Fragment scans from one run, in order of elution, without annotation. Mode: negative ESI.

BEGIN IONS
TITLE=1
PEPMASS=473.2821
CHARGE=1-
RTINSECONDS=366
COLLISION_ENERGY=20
104.111 1
112.891 1
181.071 2
202.993 7
244.288 1
246.981 7
261.013 9
269.172 5
270.983 5
284.993 12
296.991 4
306.024 8
315.303 1
321.987 8
328.982 6
332.991 6
342.005 11
346.978 12
361.071 9
393.040 4
407.150 1
410.503 1
420.986 4
427.152 1
457.248 7
458.422 2
469.340 1
473.281 100
END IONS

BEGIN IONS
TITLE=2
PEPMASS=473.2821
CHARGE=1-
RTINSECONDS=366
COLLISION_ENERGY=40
125.944 2
135.079 15
136.018 3
152.997 17
170.862 1
186.988 13
196.834 6
205.159 31
205.759 2
206.162 23
218.984 8
242.006 4
244.044 2
260.780 1
263.227 3
276.987 25
277.054 2
280.981 22
281.236 12
337.728 3
371.249 3
413.031 28
425.336 2
432.189 2
441.716 3
448.487 1
457.250 41
473.281 100
END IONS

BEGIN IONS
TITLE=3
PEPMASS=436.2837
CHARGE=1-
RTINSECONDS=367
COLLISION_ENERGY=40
116.965 8
126.918 13
179.983 4
188.992 37
199.079 16
212.960 5
217.033 5
235.000 81
239.231 51
249.984 45
251.014 73
255.900 4
264.962 5
268.180 26
270.014 100
275.788 23
277.748 7
280.287 6
286.337 16
292.838 5
297.828 4
299.180 4
302.986 64
317.740 4
344.180 4
382.056 5
405.300 11
412.457 11
END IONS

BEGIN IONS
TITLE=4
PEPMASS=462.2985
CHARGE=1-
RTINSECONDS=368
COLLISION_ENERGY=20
140.009 60
150.980 49
152.996 35
159.104 4
171.067 17
182.055 3
187.024 4
210.979 30
250.028 26
264.260 4
265.251 25
266.974 21
275.011 15
276.996 30
278.987 26
284.048 3
317.666 3
318.980 27
326.991 14
342.990 29
358.994 24
361.987 25
373.011 32
383.981 19
418.061 14
439.185 3
459.391 5
462.295 100
END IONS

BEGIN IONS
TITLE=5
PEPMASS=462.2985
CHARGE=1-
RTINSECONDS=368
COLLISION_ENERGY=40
99.999 56
110.982 7
122.987 81
138.000 100
142.042 59
148.979 60
185.080 57
197.000 74
213.133 11
222.985 100
226.993 82
230.987 47
237.983 9
240.985 12
242.004 84
247.265 7
257.003 18
264.016 33
264.141 19
265.991 19
268.988 63
314.953 34
324.863 9
356.970 34
402.979 53
406.842 37
433.748 40
451.260 13
END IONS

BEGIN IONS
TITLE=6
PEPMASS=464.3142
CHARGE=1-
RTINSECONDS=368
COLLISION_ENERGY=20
117.036 1
140.015 18
153.973 2
215.250 24
219.123 1
236.000 10
252.987 12
253.017 1
258.806 2
270.336 1
290.316 2
297.043 1
321.996 15
322.037 1
324.981 1
326.018 5
358.997 4
378.063 1
380.275 1
381.383 1
395.145 3
403.262 35
403.734 1
404.475 8
406.337 4
418.289 8
461.988 1
464.313 100
END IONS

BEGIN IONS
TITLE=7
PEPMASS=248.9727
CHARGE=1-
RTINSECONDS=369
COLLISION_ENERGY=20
180.989 15
182.957 2
189.130 15
201.979 1
207.992 1
208.921 1
248.973 100
END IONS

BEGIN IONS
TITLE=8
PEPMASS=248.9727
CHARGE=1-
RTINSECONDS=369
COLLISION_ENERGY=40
111.239 100
111.433 35
120.656 30
129.757 45
134.852 40
167.240 35
167.538 25
185.349 30
END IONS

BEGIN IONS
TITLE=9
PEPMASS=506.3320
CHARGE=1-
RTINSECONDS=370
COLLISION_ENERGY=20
101.058 49
101.114 4
119.988 5
146.045 5
150.993 7
205.049 3
208.018 29
211.765 5
235.978 39
261.824 2
308.268 27
309.282 100
309.766 3
310.280 23
310.384 4
323.005 21
323.024 10
323.699 5
324.062 5
332.975 30
337.243 5
362.986 7
373.716 3
380.021 41
395.768 2
433.151 4
495.898 2
498.413 5
END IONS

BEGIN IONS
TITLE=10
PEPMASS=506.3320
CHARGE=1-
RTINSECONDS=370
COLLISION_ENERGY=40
113.046 5
123.151 5
130.972 5
163.859 12
167.030 100
192.777 5
239.213 4
252.933 18
253.994 44
254.728 5
255.778 4
274.056 71
283.883 7
293.995 16
296.972 23
298.981 83
309.278 89
312.980 21
314.138 8
319.932 8
320.978 31
330.958 4
332.979 59
359.983 60
397.305 5
403.746 5
427.964 4
479.061 5
END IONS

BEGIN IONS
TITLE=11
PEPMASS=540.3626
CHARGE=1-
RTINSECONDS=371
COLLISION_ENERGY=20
146.987 3
148.981 9
192.992 4
198.975 2
205.010 4
224.065 6
230.983 3
253.160 2
255.232 25
256.233 6
289.005 8
296.995 6
323.030 3
324.995 6
329.064 7
342.975 6
356.994 7
367.991 3
385.021 3
391.258 3
420.990 5
476.022 3
480.068 3
480.315 19
480.346 100
480.775 2
481.346 18
516.268 3
END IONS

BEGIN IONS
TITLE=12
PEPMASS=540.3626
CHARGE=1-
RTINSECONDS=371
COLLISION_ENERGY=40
168.043 100
207.216 4
228.995 8
255.234 12
258.008 25
259.041 21
267.007 9
270.008 12
284.987 31
289.020 9
295.237 11
296.995 23
303.199 26
315.038 3
327.119 17
343.090 24
346.706 4
347.995 25
373.344 9
391.261 72
392.255 5
409.194 5
409.307 14
420.095 4
424.691 14
436.421 11
439.988 10
480.345 49
END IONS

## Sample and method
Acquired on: Agilent 6560 Ion Mobility
Run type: pooled QC
Method: negative mode, DDA, reversed phase lipidomics
Sample: material: Kidney; chromatography: Reversed phase; Thermo Hypersil GOLD aQ (100 x 2.1mm,1.9um)
Data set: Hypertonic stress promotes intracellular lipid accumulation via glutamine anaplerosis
